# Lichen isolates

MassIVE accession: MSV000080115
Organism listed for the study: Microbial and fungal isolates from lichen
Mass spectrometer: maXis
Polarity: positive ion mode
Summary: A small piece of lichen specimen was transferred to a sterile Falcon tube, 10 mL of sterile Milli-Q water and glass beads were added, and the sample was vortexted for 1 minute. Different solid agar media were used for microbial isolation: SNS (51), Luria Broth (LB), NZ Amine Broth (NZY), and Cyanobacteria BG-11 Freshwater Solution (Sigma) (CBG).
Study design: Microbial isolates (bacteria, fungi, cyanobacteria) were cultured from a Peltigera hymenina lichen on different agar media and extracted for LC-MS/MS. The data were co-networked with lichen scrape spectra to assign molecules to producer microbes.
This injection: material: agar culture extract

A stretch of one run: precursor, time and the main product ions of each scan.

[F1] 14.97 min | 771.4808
m/z | RA %
771.485 | 100
680.975 | 6
607.568 | 5
587.311 | 5
578.544 | 5
577.254 | 7
556.076 | 6
555.067 | 5
498.884 | 5
498.839 | 7
492.294 | 5
435.182 | 5
424.909 | 5
398.854 | 8
362.997 | 6
362.929 | 7
320.864 | 5
271.150 | 6
269.911 | 6
237.112 | 5
226.953 | 5
158.960 | 5
148.923 | 6

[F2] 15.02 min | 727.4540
m/z | RA %
727.458 | 100
664.445 | 6
645.092 | 6
641.338 | 6
634.134 | 6
630.435 | 8
616.955 | 5
549.475 | 4
522.150 | 7
432.947 | 5
404.919 | 6
345.200 | 6
339.286 | 6
332.248 | 5
314.835 | 6
197.967 | 5

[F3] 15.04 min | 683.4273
m/z | RA %
683.438 | 100
681.479 | 3
668.171 | 4
657.518 | 4
627.222 | 5
597.305 | 4
557.302 | 4
536.870 | 4
457.148 | 4
455.061 | 4
420.874 | 4
409.369 | 5
391.192 | 4
380.235 | 5
375.773 | 5
331.187 | 4
303.137 | 4
300.961 | 5
295.089 | 4
284.239 | 7
283.230 | 8
227.130 | 4
226.944 | 4
199.120 | 4
171.054 | 4
158.963 | 4
150.138 | 4

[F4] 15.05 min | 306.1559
m/z | RA %
306.158 | 100
303.893 | 36
291.904 | 36
265.265 | 33
265.093 | 33
260.888 | 24
237.876 | 43
236.904 | 36
225.268 | 26
212.243 | 34
166.016 | 40
158.948 | 48
149.023 | 60
94.876 | 24

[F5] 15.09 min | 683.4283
m/z | RA %
683.433 | 100
681.863 | 2
681.317 | 3
673.082 | 2
668.967 | 2
645.395 | 2
640.948 | 2
638.215 | 3
635.447 | 2
628.138 | 2
620.445 | 3
613.785 | 3
594.719 | 2
583.242 | 3
579.110 | 3
557.298 | 2
515.146 | 3
485.933 | 3
460.750 | 3
431.862 | 3
426.296 | 2
402.930 | 3
395.391 | 2
368.825 | 4
332.806 | 2
331.171 | 3
315.174 | 3
286.980 | 3
274.330 | 3
265.962 | 3
262.136 | 2
262.097 | 2
243.903 | 3
226.959 | 2
171.062 | 2
107.080 | 2

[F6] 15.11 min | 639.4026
m/z | RA %
639.406 | 100
637.477 | 2
636.385 | 2
612.361 | 2
574.560 | 2
553.293 | 5
551.365 | 2
551.066 | 2
534.617 | 2
524.573 | 2
513.261 | 2
511.044 | 2
509.673 | 2
471.874 | 2
468.986 | 3
458.920 | 2
439.078 | 2
374.239 | 2
359.177 | 2
357.218 | 2
303.147 | 2
301.141 | 2
278.204 | 2
264.717 | 2
226.955 | 2
214.106 | 4
200.101 | 3
199.094 | 2
183.090 | 2
180.977 | 2
170.877 | 2
169.082 | 2
156.075 | 3
155.065 | 2
142.057 | 2
127.036 | 2

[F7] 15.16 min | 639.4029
m/z | RA %
639.408 | 100
637.326 | 3
635.849 | 3
635.588 | 3
633.112 | 3
606.553 | 4
569.305 | 3
560.803 | 3
554.301 | 2
553.281 | 3
537.386 | 3
519.674 | 3
497.599 | 3
494.761 | 2
391.168 | 3
389.284 | 2
379.323 | 3
375.202 | 3
366.147 | 3
331.171 | 3
330.291 | 3
317.185 | 4
306.897 | 2
303.147 | 3
302.683 | 2
301.137 | 4
289.142 | 3
271.161 | 4
233.078 | 3
230.112 | 3

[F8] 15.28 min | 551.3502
m/z | RA %
551.355 | 100
548.898 | 3
546.133 | 3
472.362 | 3
465.233 | 4
456.759 | 3
434.957 | 3
425.214 | 5
362.932 | 3
331.165 | 5
327.915 | 3
321.999 | 3
319.162 | 3
310.839 | 4
310.176 | 3
300.261 | 5
299.257 | 10
299.140 | 4
274.135 | 4
271.158 | 3
270.074 | 3
229.099 | 4
218.073 | 3
214.126 | 4
203.088 | 3
199.100 | 3
197.981 | 3
196.019 | 3
185.085 | 3
183.098 | 3
170.082 | 3
155.069 | 2
142.055 | 3
127.034 | 4
106.088 | 3
95.046 | 3

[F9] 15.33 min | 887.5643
m/z | RA %
887.564 | 100
885.590 | 9
884.536 | 5
838.748 | 7
832.873 | 5
793.917 | 5
762.910 | 7
712.793 | 6
647.390 | 5
646.348 | 9
645.348 | 16
587.263 | 5
488.003 | 5
469.917 | 6
443.296 | 6
426.996 | 7
405.139 | 6
365.108 | 5
347.089 | 6
325.264 | 6
305.087 | 6
265.972 | 8
226.965 | 5

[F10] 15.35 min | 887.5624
m/z | RA %
887.565 | 100
885.569 | 16
884.785 | 5
839.947 | 7
818.813 | 6
725.517 | 6
713.558 | 6
647.341 | 5
646.358 | 8
645.341 | 16
638.718 | 5
565.782 | 5
420.196 | 5
405.151 | 6
373.361 | 7
352.916 | 5
300.253 | 7
284.265 | 7
226.948 | 13
166.126 | 5
130.992 | 6
129.987 | 6

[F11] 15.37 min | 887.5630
m/z | RA %
887.564 | 100
885.761 | 5
885.576 | 9
845.846 | 6
825.947 | 7
811.873 | 5
783.068 | 5
753.646 | 7
744.467 | 6
675.030 | 5
648.341 | 6
646.354 | 5
646.345 | 13
645.347 | 23
610.475 | 5
602.495 | 6
555.916 | 5
519.728 | 5
487.202 | 5
483.278 | 5
440.730 | 5
405.141 | 8
347.099 | 6
299.253 | 8
228.948 | 6
195.026 | 6
184.888 | 6

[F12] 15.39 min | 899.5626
m/z | RA %
899.576 | 100
896.410 | 9
880.339 | 8
845.117 | 7
813.570 | 8
812.969 | 8
800.261 | 9
753.232 | 8
737.534 | 5
658.344 | 8
657.342 | 17
646.341 | 11
645.339 | 22
643.314 | 9
638.603 | 10
632.351 | 8
620.435 | 8
568.427 | 8
566.895 | 8
554.805 | 11
513.165 | 12
442.810 | 9
397.301 | 8
395.304 | 8
353.260 | 10
347.105 | 9
301.247 | 8
226.949 | 7
213.056 | 7
145.045 | 8

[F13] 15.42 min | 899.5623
m/z | RA %
899.570 | 100
897.565 | 3
897.489 | 4
895.832 | 3
895.618 | 2
859.838 | 4
837.244 | 3
776.433 | 3
761.454 | 4
744.143 | 4
722.551 | 3
711.306 | 3
702.838 | 3
657.346 | 4
646.357 | 3
645.334 | 10
634.881 | 4
608.987 | 3
571.778 | 4
548.844 | 4
490.869 | 4
477.224 | 4
416.097 | 4
299.254 | 9
295.975 | 3
283.260 | 4
226.959 | 4
216.917 | 3
162.082 | 4
146.056 | 4
82.085 | 3

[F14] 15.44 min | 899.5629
m/z | RA %
899.565 | 100
897.775 | 6
897.482 | 6
895.766 | 5
883.099 | 6
870.099 | 6
862.927 | 8
836.437 | 6
830.765 | 6
793.294 | 6
791.625 | 4
737.506 | 4
697.870 | 6
658.318 | 6
657.337 | 5
646.356 | 10
646.320 | 4
645.346 | 16
625.697 | 5
615.952 | 4
546.249 | 5
476.185 | 4
473.098 | 5
447.155 | 5
431.912 | 6
406.133 | 5
405.143 | 4
401.928 | 4
362.924 | 4
328.254 | 5
277.766 | 6
158.046 | 5
145.052 | 5

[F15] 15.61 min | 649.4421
m/z | RA %
649.446 | 100
647.427 | 5
646.530 | 5
638.528 | 5
631.621 | 5
610.983 | 6
608.997 | 8
588.181 | 4
572.215 | 5
492.758 | 7
471.092 | 7
468.908 | 5
461.751 | 5
456.841 | 6
449.174 | 6
430.144 | 5
378.901 | 5
375.245 | 6
365.341 | 5
349.183 | 5
340.351 | 4
329.301 | 7
301.075 | 5
283.005 | 6
282.032 | 5
226.968 | 6
220.880 | 7
158.960 | 5
144.119 | 6
133.085 | 6
117.087 | 6
113.048 | 5
109.071 | 7

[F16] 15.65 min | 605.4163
m/z | RA %
605.422 | 100
602.487 | 7
585.855 | 7
561.930 | 6
534.741 | 7
468.499 | 6
401.937 | 7
361.065 | 8
322.868 | 7
265.962 | 8
265.161 | 7
226.967 | 10
226.948 | 7
221.150 | 6
173.078 | 7
109.102 | 7

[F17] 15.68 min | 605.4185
m/z | RA %
605.423 | 100
603.346 | 4
602.092 | 5
590.418 | 6
465.283 | 5
362.926 | 5
332.913 | 5
310.202 | 5
265.966 | 5
184.880 | 6

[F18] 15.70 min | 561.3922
m/z | RA %
561.397 | 100
559.526 | 4
559.378 | 5
526.335 | 5
494.037 | 5
426.142 | 5
414.079 | 6
345.286 | 5
326.879 | 5
325.273 | 5
293.188 | 9
219.912 | 6
202.927 | 5

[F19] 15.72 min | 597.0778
m/z | RA %
597.085 | 100
595.374 | 3
594.967 | 3
594.084 | 4
581.226 | 4
580.417 | 3
554.782 | 5
548.154 | 4
547.548 | 4
526.357 | 4
524.846 | 3
521.682 | 4
513.892 | 4
498.932 | 4
475.300 | 3
474.151 | 4
467.754 | 3
460.930 | 3
422.001 | 3
420.792 | 4
408.500 | 3
374.243 | 5
301.144 | 3
226.945 | 3
158.968 | 5

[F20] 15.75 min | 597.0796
m/z | RA %
597.083 | 100
594.968 | 3
593.376 | 3
593.187 | 3
582.912 | 3
570.456 | 3
562.356 | 3
551.169 | 3
532.232 | 3
512.414 | 3
497.298 | 3
490.993 | 3
473.164 | 4
417.907 | 4
401.407 | 3
401.279 | 3
374.241 | 3
363.946 | 4
357.234 | 4
344.155 | 3
341.991 | 3
329.844 | 3
327.228 | 3
325.980 | 4
312.253 | 3
303.127 | 3
265.233 | 4
255.191 | 2
252.264 | 3
226.951 | 4

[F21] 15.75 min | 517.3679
m/z | RA %
517.369 | 100
515.394 | 8
505.458 | 9
484.229 | 9
480.343 | 9
450.796 | 7
426.816 | 10
299.051 | 9
298.927 | 8
280.900 | 9
267.103 | 7
226.953 | 9
223.057 | 9

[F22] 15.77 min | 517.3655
m/z | RA %
517.370 | 100
515.351 | 7
515.251 | 4
514.402 | 5
490.031 | 4
471.826 | 5
471.135 | 5
467.341 | 5
443.061 | 4
404.907 | 5
375.214 | 4
369.843 | 6
362.929 | 5
362.891 | 4
350.881 | 4
318.281 | 5
237.008 | 4
226.952 | 4
171.005 | 5

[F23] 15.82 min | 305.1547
m/z | RA %
305.156 | 100
303.192 | 3
302.929 | 2
301.133 | 2
285.297 | 3
282.875 | 3
275.974 | 3
220.277 | 3
135.110 | 4
121.106 | 3
115.080 | 3

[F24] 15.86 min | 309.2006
m/z | RA %
309.203 | 100
307.201 | 3
307.153 | 7
304.726 | 3
270.179 | 3
267.223 | 3
267.181 | 3
264.193 | 3
260.865 | 3
239.173 | 3
233.285 | 4
222.965 | 3
222.154 | 4
221.153 | 8
201.028 | 3
198.177 | 3
183.163 | 4
180.164 | 3
178.128 | 3
171.036 | 3
170.160 | 3
151.149 | 3
150.027 | 3
149.021 | 4
142.846 | 3
137.138 | 4
59.009 | 4

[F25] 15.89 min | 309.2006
m/z | RA %
309.203 | 100
307.162 | 2
306.161 | 2
294.856 | 2
292.755 | 2
287.959 | 2
284.293 | 6
279.894 | 2
269.241 | 3
249.257 | 2
238.860 | 2
231.885 | 2
226.956 | 2
222.149 | 2
221.152 | 5
219.870 | 2
205.059 | 2
201.794 | 2
186.147 | 2
185.883 | 2
170.966 | 2
170.163 | 2
149.019 | 2
139.923 | 2
125.123 | 2
115.919 | 2
101.131 | 2
67.951 | 2
58.960 | 2

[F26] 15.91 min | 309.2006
m/z | RA %
309.203 | 100
307.186 | 5
307.160 | 8
306.153 | 4
285.876 | 6
284.295 | 9
268.289 | 5
263.127 | 4
245.077 | 5
242.919 | 5
238.915 | 5
238.220 | 6
222.891 | 6
221.159 | 6
210.181 | 4
199.831 | 6
196.980 | 5
195.038 | 6
190.957 | 5
186.144 | 5
170.147 | 5
160.089 | 5
149.023 | 9
145.034 | 4
142.124 | 4
123.078 | 5
113.021 | 6
109.100 | 5
58.076 | 4

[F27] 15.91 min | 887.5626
m/z | RA %
887.574 | 100
885.611 | 4
885.549 | 3
884.551 | 3
884.166 | 3
861.667 | 3
859.880 | 3
827.369 | 3
823.132 | 3
769.810 | 3
769.142 | 2
754.873 | 3
736.886 | 3
723.034 | 4
691.891 | 3
648.328 | 4
646.345 | 7
645.347 | 27
645.191 | 4
600.404 | 3
537.909 | 3
523.484 | 4
461.337 | 3
405.140 | 3
397.913 | 3
395.163 | 3
365.113 | 3
347.091 | 3
343.233 | 3
309.183 | 3
300.275 | 3
299.257 | 7
283.016 | 3
226.944 | 3
163.060 | 3
127.040 | 3

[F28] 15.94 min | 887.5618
m/z | RA %
887.571 | 100
885.587 | 5
885.319 | 3
884.839 | 2
884.626 | 2
883.508 | 2
861.631 | 2
848.547 | 2
847.394 | 2
841.605 | 2
832.184 | 2
818.734 | 2
797.916 | 2
785.455 | 2
748.155 | 2
743.964 | 2
719.900 | 2
714.575 | 3
691.921 | 2
648.378 | 2
647.344 | 2
646.342 | 5
645.344 | 16
616.017 | 2
595.220 | 2
572.549 | 2
557.156 | 2
484.912 | 2
469.917 | 2
445.831 | 2
408.307 | 2
299.257 | 2
252.833 | 2
226.949 | 3
163.057 | 2
149.015 | 2

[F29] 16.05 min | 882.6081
m/z | RA %
818.586 | 17
677.086 | 18
646.347 | 12
645.352 | 100
639.862 | 18
609.435 | 14
541.469 | 14
524.472 | 17
523.463 | 17
493.130 | 17
474.407 | 17
405.152 | 17
404.103 | 17
375.249 | 14
345.197 | 17
309.197 | 17
300.954 | 15
300.291 | 19
299.254 | 16
283.029 | 15
269.950 | 14
255.228 | 20
125.043 | 19

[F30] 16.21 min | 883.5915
m/z | RA %
883.590 | 25
879.939 | 24
875.575 | 25
868.780 | 23
850.788 | 21
798.406 | 21
792.562 | 23
771.451 | 21
647.352 | 30
646.338 | 33
645.347 | 100
635.750 | 20
631.372 | 21
631.332 | 28
608.846 | 23
603.558 | 24
556.983 | 23
543.328 | 22
540.891 | 27
523.464 | 22
455.274 | 28
430.293 | 25
405.120 | 20
389.273 | 20
388.273 | 20
371.169 | 20
369.243 | 26
367.356 | 24
365.119 | 37
361.762 | 23
301.141 | 20
299.257 | 85
226.952 | 28
127.045 | 29
97.032 | 24
59.015 | 34

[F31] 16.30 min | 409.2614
m/z | RA %
407.267 | 79
407.190 | 74
349.207 | 70
315.204 | 66
301.107 | 70
290.943 | 75
221.144 | 100
90.975 | 91

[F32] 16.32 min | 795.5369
m/z | RA %
795.544 | 100
793.529 | 5
781.550 | 6
619.514 | 5
567.417 | 8
566.905 | 5
513.418 | 6
441.299 | 6
430.900 | 5
427.264 | 5
409.184 | 6
295.263 | 6
290.094 | 6
265.962 | 7
257.721 | 7
241.225 | 6
226.947 | 9

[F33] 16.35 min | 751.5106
m/z | RA %
751.513 | 100
747.637 | 7
734.466 | 6
713.856 | 7
669.431 | 8
641.157 | 7
635.859 | 9
620.442 | 10
607.535 | 9
572.553 | 8
549.465 | 6
412.289 | 10
390.939 | 7
353.122 | 8
279.224 | 8
275.981 | 7
268.944 | 8
265.959 | 10
239.241 | 9
237.216 | 7
236.132 | 9
226.954 | 7
140.069 | 9
129.978 | 7
101.085 | 10

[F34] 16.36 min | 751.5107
m/z | RA %
751.514 | 100
749.621 | 5
749.556 | 4
749.477 | 8
734.760 | 3
680.472 | 5
625.732 | 4
620.433 | 4
566.900 | 5
549.492 | 9
544.665 | 4
537.235 | 4
527.206 | 4
512.963 | 5
509.296 | 6
482.238 | 5
453.288 | 5
394.280 | 5
347.994 | 6
291.238 | 5
267.228 | 3
257.105 | 7
226.953 | 5

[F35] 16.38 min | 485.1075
m/z | RA %
485.112 | 100
483.299 | 3
482.789 | 5
482.413 | 2
482.326 | 3
482.288 | 2
479.353 | 2
470.557 | 3
469.210 | 3
466.834 | 3
465.952 | 4
451.375 | 3
450.246 | 3
425.669 | 3
410.304 | 3
408.995 | 2
383.990 | 2
362.925 | 3
347.909 | 3
317.721 | 2
313.280 | 2
226.947 | 2
221.929 | 3
170.106 | 3
158.965 | 3
122.060 | 3
109.102 | 3

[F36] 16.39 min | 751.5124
m/z | RA %
751.519 | 100
749.524 | 2
749.082 | 3
747.562 | 3
720.589 | 3
717.499 | 3
697.714 | 3
681.168 | 3
620.415 | 2
575.153 | 3
549.487 | 8
487.124 | 3
477.207 | 3
457.833 | 3
448.866 | 3
413.292 | 5
413.204 | 4
399.459 | 3
395.257 | 5
336.145 | 3
316.197 | 3
307.142 | 3
250.219 | 3
242.928 | 3
237.140 | 3
226.968 | 3
197.976 | 3
159.028 | 3
128.110 | 3

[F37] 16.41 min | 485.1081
m/z | RA %
485.112 | 100
483.423 | 2
482.308 | 2
482.267 | 1
477.042 | 2
470.479 | 2
464.381 | 3
461.249 | 2
450.255 | 2
447.425 | 2
435.187 | 2
429.979 | 2
396.707 | 2
395.471 | 2
386.240 | 2
371.787 | 2
368.192 | 2
355.321 | 2
331.353 | 2
315.147 | 2
297.140 | 2
297.061 | 3
288.845 | 2
279.301 | 2
278.972 | 2
261.077 | 3
252.722 | 2
245.968 | 2
231.292 | 2
226.958 | 2
210.949 | 2
171.140 | 2
109.100 | 2

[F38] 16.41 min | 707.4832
m/z | RA %
707.489 | 100
692.576 | 6
664.477 | 8
648.140 | 6
645.027 | 9
613.722 | 6
604.032 | 6
592.392 | 7
591.521 | 7
567.384 | 6
564.505 | 6
442.890 | 6
439.825 | 5
429.183 | 5
423.299 | 7
390.845 | 6
372.171 | 6
371.173 | 5
367.200 | 7
332.273 | 9
274.858 | 7
230.935 | 5
226.955 | 7
224.880 | 6
173.078 | 7
158.970 | 7
100.126 | 7

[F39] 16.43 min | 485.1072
m/z | RA %
485.111 | 100
482.920 | 4
482.448 | 4
481.443 | 5
428.280 | 5
419.262 | 4
411.744 | 5
389.269 | 4
350.017 | 5
324.322 | 5
293.014 | 5
286.684 | 4
244.980 | 4
234.243 | 4
193.027 | 4
107.087 | 4
68.077 | 6

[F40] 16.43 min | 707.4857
m/z | RA %
707.489 | 100
705.696 | 2
705.507 | 4
705.464 | 2
705.117 | 2
704.523 | 3
703.551 | 2
662.785 | 2
660.640 | 3
642.048 | 3
595.030 | 3
579.360 | 3
564.538 | 3
563.506 | 3
560.535 | 3
551.178 | 3
550.528 | 2
549.842 | 4
547.935 | 3
532.636 | 3
509.089 | 3
504.912 | 3
493.192 | 2
480.059 | 3
430.929 | 2
408.383 | 3
366.906 | 3
362.914 | 3
343.675 | 3
301.173 | 3
266.242 | 3
252.204 | 2
226.950 | 3
